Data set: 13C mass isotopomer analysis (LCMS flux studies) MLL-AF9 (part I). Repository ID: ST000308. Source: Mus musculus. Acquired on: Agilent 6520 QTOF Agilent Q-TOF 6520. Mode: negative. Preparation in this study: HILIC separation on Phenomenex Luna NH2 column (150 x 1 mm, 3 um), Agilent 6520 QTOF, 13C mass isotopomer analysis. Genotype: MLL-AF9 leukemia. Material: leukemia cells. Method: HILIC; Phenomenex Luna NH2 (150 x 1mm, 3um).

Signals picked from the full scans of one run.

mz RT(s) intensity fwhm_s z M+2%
276.931 1969 2.0e3 117 - -
671.469 1970 1.2e3 10 - -
314.904 1972 1.5e3 26 - -
288.067 1972 1.2e3 43 - -
407.154 1974 1.3e3 96 - -
325.180 1974 1.3e3 24 - -
523.109 1975 1.6e3 43 - -
445.232 1975 1.4e3 7 - -
671.466 1975 1.2e3 90 - -
516.155 1976 1.3e3 15 - -
326.037 1977 1.7e3 7 - -
317.093 1977 1.2e3 16 - -
757.558 1979 1.8e3 68 1 -
779.590 1981 1.8e3 76 - -
444.236 1982 1.3e3 24 - -
227.199 1982 1.2e3 61 - -
171.137 1983 1.6e3 85 - -
235.182 1984 1.6e3 7 - -
675.337 1984 1.5e3 124 - -
325.185 1984 1.2e3 17 - -
906.634 1985 3.0e3 87 - -
516.152 1985 1.6e3 35 - -
892.636 1986 2.1e3 91 - -
257.922 1987 2.6e3 9 - -
289.059 1987 2.1e3 39 - -
866.586 1987 2.0e3 105 - -
259.921 1987 1.9e3 11 - -
525.143 1987 1.5e3 59 - -
865.585 1993 3.3e3 97 - -
329.092 1993 2.2e3 45 - -
907.637 1993 1.7e3 78 - -
248.043 1993 1.5e3 17 - -
271.154 1993 1.2e3 22 - -
331.098 1995 1.8e3 24 - -
479.173 1995 1.3e3 102 - -
718.529 1996 2.1e3 99 - -
314.905 1996 1.3e3 25 - -
325.180 1996 1.2e3 16 - -
891.638 1998 4.6e3 107 - -
208.931 2000 3.1e3 8 - -
658.572 2001 2.4e3 76 - -
347.091 2001 1.6e3 32 - -
210.933 2003 1.7e3 18 - -
516.157 2003 1.6e3 11 - -
248.041 2003 1.3e3 8 - -
517.152 2004 1.7e3 10 - -
141.017 2004 1.2e3 25 - -
347.084 2005 1.4e3 14 - -
389.122 2005 1.3e3 56 - -
725.522 2007 1.5e3 16 - -
678.548 2007 1.4e3 10 - -
289.058 2009 2.5e3 63 - -
824.499 2009 1.9e3 11 - -
401.044 2009 1.5e3 18 1 -
445.227 2010 1.4e3 8 - -
260.917 2011 1.5e3 14 - -
271.155 2013 1.4e3 17 - -
864.651 2013 1.3e3 73 - -
466.145 2014 1.9e3 21 - -
210.931 2014 1.9e3 49 - -
672.603 2014 1.4e3 55 - -
822.607 2015 1.7e3 48 - -
793.571 2016 1.5e3 152 - -
516.156 2020 1.2e3 10 - -
407.158 2022 1.2e3 17 - -
825.504 2022 1.2e3 28 - -
774.544 2023 4.4e3 94 - -
525.141 2023 1.2e3 43 - -
700.514 2024 1.4e3 11 - -
523.112 2024 1.4e3 15 - -
331.101 2025 2.0e3 20 - -
445.224 2025 1.3e3 18 - -
635.501 2025 1.3e3 53 - -
824.505 2026 1.5e3 33 - -
325.182 2026 1.4e3 7 - -
715.184 2026 1.3e3 126 1 -
630.539 2026 1.2e3 53 - -
332.912 2027 1.5e3 8 - -
516.151 2030 1.3e3 28 - -
779.594 2032 1.5e3 8 - -
672.612 2033 1.4e3 7 1 -
784.566 2035 1.5e3 13 - -
345.091 2037 2.8e3 15 - -
775.549 2039 2.2e3 111 - -
331.098 2040 1.7e3 17 - -
656.572 2040 1.5e3 40 - -
347.088 2040 1.5e3 38 - -
466.145 2046 1.8e3 33 - -
800.520 2047 1.2e3 6 - -
672.606 2048 1.5e3 18 - -
129.091 2048 1.3e3 85 - -
665.293 2049 1.7e3 9 - -
271.153 2049 1.3e3 20 - -
248.043 2050 1.2e3 55 - -
793.578 2053 1.3e3 24 - -
757.561 2054 1.3e3 13 - -
311.166 2055 1.6e3 131 - -
331.104 2055 1.5e3 6 - -
795.623 2055 1.4e3 32 - -
671.618 2056 1.7e3 128 - -
445.228 2057 1.3e3 25 1 -
773.150 2059 1.5e3 13 - -
871.677 2059 1.2e3 48 - -
658.564 2061 2.2e3 11 - -
198.953 2066 1.6e3 47 - -
658.566 2068 2.2e3 29 - -
261.057 2068 1.7e3 30 - -
667.302 2068 1.3e3 14 - -
235.178 2070 1.7e3 27 - -
249.975 2074 1.4e3 17 - -
347.088 2075 1.2e3 14 - -
274.049 2077 1.9e3 18 - -
389.118 2080 1.2e3 12 - -
289.061 2081 2.1e3 24 - -
466.149 2082 1.7e3 12 - -
347.092 2084 1.3e3 6 - -
824.602 2084 1.2e3 15 - -
674.487 2090 1.9e3 12 - -
